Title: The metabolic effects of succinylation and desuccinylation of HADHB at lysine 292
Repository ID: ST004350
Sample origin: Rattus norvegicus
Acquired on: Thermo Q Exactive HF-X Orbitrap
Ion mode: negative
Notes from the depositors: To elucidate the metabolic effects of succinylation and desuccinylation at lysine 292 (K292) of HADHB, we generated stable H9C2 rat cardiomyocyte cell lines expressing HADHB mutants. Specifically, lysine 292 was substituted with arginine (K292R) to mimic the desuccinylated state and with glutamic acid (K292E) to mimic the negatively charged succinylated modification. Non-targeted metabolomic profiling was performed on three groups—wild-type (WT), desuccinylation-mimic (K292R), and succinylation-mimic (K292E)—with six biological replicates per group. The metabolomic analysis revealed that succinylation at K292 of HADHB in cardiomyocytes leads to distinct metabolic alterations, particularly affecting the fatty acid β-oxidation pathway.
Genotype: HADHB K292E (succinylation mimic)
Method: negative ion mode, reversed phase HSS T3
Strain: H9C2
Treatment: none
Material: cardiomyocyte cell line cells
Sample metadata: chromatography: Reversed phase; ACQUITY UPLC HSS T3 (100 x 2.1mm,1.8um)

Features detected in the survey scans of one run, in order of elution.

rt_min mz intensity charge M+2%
6.38 452.2759 3.9e6 1 -
6.38 437.3395 3.8e6 1 -
6.38 465.1683 3.6e6 1 -
6.38 159.1349 3.1e6 - -
6.38 337.1645 2.4e6 - -
6.38 721.5031 1.9e6 - -
6.38 869.6009 1.8e6 - -
6.38 919.7206 1.5e6 - -
6.38 740.5227 1.2e6 - -
6.38 101.0597 1.2e6 - -
6.38 281.1956 1.2e6 - -
6.38 379.3176 1.1e6 - -
6.38 867.5946 1.1e6 - -
6.38 463.2833 9.9e5 - -
6.38 133.0130 9.7e5 - -
6.38 697.3577 9.1e5 - -
6.38 583.3790 9.0e5 - -
6.38 249.1129 8.3e5 - -
6.38 205.1230 8.3e5 - -
6.38 454.0106 7.2e5 - -
6.38 99.0440 6.9e5 - -
6.38 89.0200 6.9e5 - -
6.38 852.6069 6.7e5 - -
6.39 766.5342 4.2e6 - -
6.39 293.1966 3.7e6 - -
6.39 804.5714 3.5e6 1 -
6.39 742.5400 3.4e6 1 -
6.39 776.5595 3.1e6 1 -
6.39 687.5457 3.0e6 1 -
6.39 716.5246 3.0e6 1 -
6.39 597.3053 2.8e6 1 -
6.39 179.1075 2.6e6 - -
6.39 571.3282 2.5e6 - -
6.39 840.5763 2.5e6 1 -
6.39 523.2869 2.5e6 - -
6.39 451.1719 2.4e6 - -
6.39 373.0437 2.3e6 - -
6.39 227.2008 2.2e6 - -
6.39 775.5413 2.1e6 - -
6.39 217.1435 2.0e6 - -
6.39 700.5307 2.0e6 - -
6.39 843.5928 1.9e6 - -
6.39 248.0798 1.8e6 - -
6.39 788.5342 1.8e6 1 -
6.39 794.5469 1.5e6 - -
6.39 830.5927 1.5e6 1 -
6.39 301.0224 1.4e6 - -
6.39 862.7047 1.1e6 - -
6.39 834.5256 1.1e6 - -
6.39 546.2816 1.0e6 - -
6.39 714.5115 1.0e6 - -
6.39 84.6202 8.9e5 - -
6.39 814.5618 8.9e5 - -
6.39 434.1308 7.4e5 - -
6.40 724.5296 3.7e6 - -
6.40 233.1170 2.7e6 - -
6.40 765.5389 2.4e6 - -
6.40 736.5265 1.8e6 - -
6.40 764.5987 1.7e6 - -
6.40 208.1332 1.3e6 - -
6.40 698.5156 1.2e6 - -
6.40 601.3298 1.0e6 - -
6.40 253.1804 1.0e6 - -
6.40 550.3131 1.0e6 - -
6.40 89.0266 9.4e5 - -
6.40 826.5983 9.4e5 - -
6.40 329.2324 8.4e5 - -
6.40 147.0286 8.1e5 - -
6.40 83.1698 6.7e5 - -
6.40 136.9638 6.0e5 - -
6.42 359.0482 4.8e6 - -
6.42 300.0260 3.1e6 - -
6.42 582.3749 2.3e6 - -
6.42 453.0101 1.5e6 - -
6.42 806.5846 1.3e6 - -
6.42 307.1906 9.7e5 - -
6.43 311.1852 4.3e6 1 -
6.43 215.1644 2.3e6 - -
6.43 726.5432 1.2e6 - -
6.43 179.0341 1.1e6 - -
6.43 492.3462 1.0e6 - -
6.43 102.0186 9.2e5 - -
6.43 225.0073 8.5e5 - -
6.43 75.0076 7.2e5 - -
6.44 525.3054 5.3e6 - -
6.44 774.5444 4.8e6 - -
6.44 600.3251 4.0e6 - -
6.44 724.5194 3.3e6 1 -
6.44 720.4949 3.2e6 - -
6.44 447.0621 1.1e6 - -
6.44 229.1440 8.4e5 - -
6.44 435.2506 7.9e5 - -
6.44 585.3048 6.8e5 - -
6.44 137.0345 6.7e5 - -
6.45 772.5243 3.4e6 - -
6.45 242.0814 2.4e6 - -
6.45 734.5130 8.2e5 - -
6.45 761.4987 6.1e5 - -
6.47 544.3066 3.6e6 1 -
6.47 161.0595 3.0e6 - -
6.47 778.5614 2.2e6 1 -
6.47 380.2790 1.8e6 - -
6.47 253.1225 1.1e6 - -
6.47 349.2152 1.1e6 - -
6.47 832.6008 9.5e5 - -
6.47 290.1756 9.0e5 - -
6.47 353.2331 8.5e5 - -
6.47 191.1066 7.3e5 - -
6.47 190.9476 6.2e5 - -
6.47 158.0812 5.8e5 - -
6.48 255.1966 4.8e6 1 -
6.48 178.1233 3.4e6 - -
6.48 146.0363 2.7e6 - -
6.48 767.5362 2.0e6 - -
6.48 167.0194 1.8e6 - -
6.48 762.5149 1.7e6 1 -
6.48 759.5622 1.5e6 - -
6.48 149.0084 1.3e6 - -
6.48 841.5704 1.1e6 - -
6.48 327.0996 9.2e5 - -
6.48 883.5306 7.9e5 - -
6.48 225.0616 7.2e5 - -
6.48 187.1322 5.6e5 - -
6.49 353.1800 2.0e6 - -
6.49 247.2182 1.7e6 - -
6.49 277.1446 1.3e6 - -
6.49 197.0960 1.0e6 - -
6.49 739.5393 9.7e5 - -
6.49 886.5550 8.5e5 - -
6.49 852.6069 8.4e5 - -
6.49 299.1858 5.8e5 - -
6.49 850.5927 5.8e5 - -
6.49 621.3006 5.4e5 - -
6.49 205.0867 4.9e5 - -
6.50 373.0642 2.1e6 1 -
6.50 777.5745 1.7e6 - -
6.50 327.2163 1.6e6 - -
6.50 408.2513 1.3e6 - -
6.50 242.2116 1.3e6 - -
6.50 403.3627 1.1e6 - -
6.50 329.1365 9.9e5 - -
6.50 133.0647 9.0e5 - -
6.50 233.1043 7.4e5 - -
6.50 287.1865 7.3e5 - -
6.50 343.2852 7.1e5 - -
6.50 715.5070 6.9e5 - -
6.50 247.1339 5.8e5 - -
6.50 297.2795 5.8e5 - -
6.50 136.8616 5.5e5 - -
6.50 718.5369 5.3e5 - -
6.50 367.3582 4.9e5 - -
6.52 764.5355 4.2e6 - -
6.52 372.0666 3.6e6 - -
6.52 466.3287 2.5e6 1 -
6.52 389.0746 2.3e6 1 -
6.52 267.1602 1.4e6 - -
6.52 752.5464 1.3e6 - -
6.52 253.2173 9.3e5 - -
6.52 103.0024 9.1e5 - -
6.52 221.0671 9.0e5 - -
6.52 297.2065 5.8e5 - -
6.52 428.3387 5.1e5 - -
6.53 866.5943 2.2e6 - -
6.53 257.2110 1.9e6 - -
6.53 208.0976 1.9e6 - -
6.53 235.1690 1.8e6 - -
6.53 253.1435 1.5e6 - -
6.53 365.2665 1.1e6 - -
6.53 768.5404 1.1e6 - -
6.53 309.2059 1.1e6 - -
6.53 530.2826 6.6e5 - -
6.53 745.5672 5.1e5 - -
6.54 841.5826 1.2e6 - -
6.54 526.4818 9.3e5 - -
6.54 181.1590 8.1e5 - -
6.54 431.0320 7.9e5 - -
6.55 231.1597 4.6e6 - -
6.55 263.1646 3.4e6 - -
6.55 413.1974 2.9e6 - -
6.55 325.2009 2.5e6 - -
6.55 325.2381 1.1e6 - -
6.55 249.1851 9.8e5 - -
6.55 219.1388 8.9e5 - -
6.55 146.0448 7.4e5 - -
6.55 144.9906 6.7e5 - -
6.55 309.1003 5.0e5 - -
6.57 256.1912 1.0e6 - -
6.57 197.1539 5.8e5 - -
6.57 281.1745 4.0e5 - -
6.58 775.5518 1.6e6 - -
6.58 570.3220 1.5e6 - -
6.58 438.2634 1.5e6 - -
6.58 207.1386 1.2e6 - -
6.58 271.2281 7.3e5 - -
6.58 833.5172 6.7e5 - -
6.58 325.1317 6.6e5 - -
6.59 747.5133 4.3e6 - -
6.59 311.2227 3.7e6 - -
6.59 454.3256 3.6e6 - -
6.59 283.2493 2.0e6 - -
6.59 346.2264 2.0e6 - -
6.59 469.2934 1.8e6 - -
6.59 885.5496 1.7e6 - -
6.59 540.3291 1.7e6 1 -
6.59 679.5768 1.6e6 - -
6.59 98.8263 1.3e6 - -
6.59 286.2101 9.1e5 - -
6.59 357.2280 6.8e5 - -
6.59 327.2345 6.7e5 - -
6.59 282.2514 4.4e5 - -
6.60 241.1802 5.3e6 - -
6.60 773.5279 1.9e6 - -
6.60 286.1840 1.9e6 - -
6.60 725.5351 1.2e6 - -
6.60 714.5013 1.1e6 - -
6.60 125.0682 9.3e5 - -
6.60 371.2805 7.3e5 - -
6.62 137.8908 1.4e6 - -
6.62 275.1641 1.1e6 - -
6.62 270.2148 1.1e6 - -
6.63 937.6148 2.9e6 - -
6.63 938.6320 2.2e6 - -
6.63 294.1783 9.0e5 - -
6.64 578.3443 4.2e6 - -
6.64 183.1382 3.1e6 - -
6.64 509.3522 2.4e6 - -
6.64 109.3384 2.2e6 - -
6.64 97.0754 1.9e6 - -
6.64 174.0144 1.8e6 - -
6.64 160.1331 1.2e6 - -
6.64 109.2102 9.4e5 - -
6.65 109.0872 4.8e6 - -
6.65 433.3162 4.2e6 1 -
6.65 437.2697 4.0e6 - -
6.65 109.3336 3.4e6 - -
6.65 872.6799 3.2e6 - -
6.65 285.1162 2.0e6 - -
6.65 97.1872 1.7e6 - -
6.65 534.3103 1.4e6 - -
6.65 769.5020 1.3e6 - -
6.65 392.3479 1.1e6 - -
6.65 243.0093 1.0e6 - -
6.65 404.1508 8.6e5 - -
6.66 349.0547 3.7e6 - -
6.66 510.3594 1.5e6 - -
6.66 92.0204 1.4e6 - -
6.66 521.3517 1.4e6 - -
6.66 351.2315 1.2e6 - -
6.66 211.0791 1.2e6 - -
6.66 229.1438 9.9e5 - -
6.68 94.9793 3.7e6 - -
6.68 132.8665 2.5e6 - -
6.68 602.3442 2.2e6 - -
6.68 222.0763 1.7e6 - -
6.68 132.8993 1.5e6 - -
6.68 518.3425 1.1e6 - -
6.69 257.1758 4.1e6 - -
6.69 791.5629 2.6e6 - -
6.69 351.0517 2.0e6 - -
6.69 617.2720 2.0e6 - -
6.69 229.1805 1.6e6 - -
6.69 255.1051 8.7e5 - -
6.69 102.0186 8.3e5 - -
6.70 464.2759 2.2e6 - -
6.70 868.6106 1.2e6 - -
6.70 143.0700 9.0e5 - -
6.70 126.0600 8.8e5 - -
6.70 688.4876 8.0e5 - -
6.71 277.1443 3.5e6 - -
6.71 267.1952 2.5e6 1 -
6.71 422.2662 2.5e6 - -
6.71 793.5753 1.0e6 - -
6.71 843.5921 9.0e5 - -
6.71 99.0439 4.2e5 - -
6.73 257.1533 2.5e6 - -
6.73 789.6074 1.3e6 - -
6.73 721.5028 1.2e6 - -
6.73 362.2355 1.0e6 - -
6.73 450.2620 9.1e5 - -
6.73 143.0341 9.0e5 - -
6.73 136.8616 9.0e5 - -
6.73 392.2867 8.9e5 - -
6.73 805.5773 7.9e5 - -
6.73 239.1644 7.8e5 - -
6.73 227.2008 6.5e5 - -
6.73 495.2559 4.4e5 - -
6.74 223.0972 2.5e6 - -
6.74 566.3429 1.5e6 - -
6.74 325.1315 1.2e6 - -
6.74 263.1648 1.1e6 - -
6.74 778.5641 1.1e6 - -
6.74 700.5217 9.7e5 - -
6.74 309.2055 9.3e5 - -
6.74 840.5753 9.2e5 - -
6.74 834.5256 9.0e5 - -
6.74 628.3594 8.1e5 - -
6.74 247.2182 7.8e5 - -
6.74 356.2812 7.8e5 - -
6.74 738.5041 7.6e5 - -
6.74 269.1758 7.0e5 - -
6.74 357.0776 6.3e5 - -
6.74 211.1700 5.4e5 - -
6.74 448.0625 5.2e5 - -
6.74 91.0240 4.7e5 - -
6.75 299.2217 3.8e6 1 -
6.75 762.5149 1.1e6 - -
6.75 752.5547 1.1e6 - -
6.75 765.5415 1.1e6 - -
6.75 460.2816 8.3e5 - -
6.75 447.0622 8.1e5 - -
6.75 164.0710 7.2e5 - -
6.75 312.2249 6.8e5 - -
6.75 353.2318 5.8e5 - -
6.75 229.2132 4.8e5 - -
6.75 483.2735 4.2e5 - -
6.76 511.4996 1.7e6 - -
6.76 509.4879 1.5e6 - -
6.76 560.4857 1.1e6 1 -
6.76 90.0266 8.4e5 - -
6.76 559.4828 8.4e5 - -
6.78 309.1528 3.6e6 1 -
6.78 510.4952 3.1e6 - -
6.78 582.5179 3.0e6 - -
6.78 763.5908 1.6e6 - -
6.78 335.2953 1.3e6 - -
6.78 698.5156 8.7e5 - -
6.78 591.4641 8.5e5 - -
6.78 279.0911 8.5e5 - -
6.78 714.5115 7.3e5 - -
6.78 303.0123 5.9e5 - -
6.78 83.0002 5.8e5 - -
6.78 345.1637 5.8e5 - -
6.78 835.5359 4.7e5 - -
6.79 375.0413 2.4e6 - -
6.79 494.2525 2.1e6 - -
6.79 383.2057 2.0e6 - -
6.79 353.1082 1.5e6 - -
6.79 271.1921 1.1e6 - -
6.79 777.5622 1.0e6 - -
6.79 744.5520 6.9e5 - -
6.79 471.3352 6.8e5 - -
6.79 495.3785 6.7e5 - -
6.79 269.1211 6.3e5 - -
6.79 323.1863 6.3e5 - -
6.79 231.1387 5.9e5 - -
6.79 220.1464 4.8e5 - -
6.80 767.5462 1.2e6 1 -
6.80 725.5351 8.5e5 1 -
6.80 155.0007 6.6e5 - -
6.80 115.0753 6.4e5 - -
6.80 151.0616 4.5e5 - -
6.80 251.1644 4.4e5 - -
6.81 700.5316 9.6e5 - -
6.81 737.5356 9.2e5 - -
6.81 743.5389 9.1e5 - -
6.81 698.5057 7.9e5 - -
6.81 323.2214 7.4e5 - -
6.81 156.9898 7.3e5 - -
6.81 142.0193 6.1e5 - -
6.81 112.9982 5.4e5 - -
6.81 197.1175 4.3e5 - -
6.83 215.1644 2.0e6 - -
6.83 530.3014 1.5e6 - -
6.83 448.2811 1.5e6 - -
6.83 773.5283 1.4e6 - -
6.83 569.2699 8.1e5 - -
6.83 282.2509 7.0e5 - -
6.83 114.0186 6.0e5 - -
6.83 183.1019 4.0e5 - -
6.84 197.1538 2.7e6 - -
6.84 724.5288 2.4e6 - -
6.84 775.5433 1.5e6 - -
6.84 220.1695 1.4e6 - -
6.84 449.0450 1.4e6 - -
6.84 233.1898 1.1e6 - -
6.84 449.1329 6.3e5 - -
6.84 467.0642 4.1e5 - -
6.85 301.0158 5.2e6 1 -
6.85 541.0828 3.9e6 1 28
6.85 431.0306 2.7e6 1 29
6.85 98.0237 1.9e6 - -
6.85 257.1312 1.6e6 - -
6.85 325.2010 1.3e6 - -
6.85 487.2890 1.3e6 - -
6.85 314.9382 1.2e6 - -
6.85 209.1539 1.1e6 - -
6.85 113.0343 8.1e5 - -
6.85 445.0834 8.1e5 - -
6.85 297.2061 7.9e5 - -
6.85 241.0561 6.3e5 - -
6.85 621.2923 5.8e5 - -
6.86 247.1866 3.0e6 - -
6.86 241.0377 2.5e6 - -
6.86 736.5261 1.3e6 - -
6.86 97.0395 1.2e6 - -
6.86 499.0705 1.1e6 - -
6.86 99.0077 1.0e6 - -
6.86 688.4876 4.8e5 - -
6.86 144.0292 3.9e5 - -
6.88 307.1895 5.0e6 - -
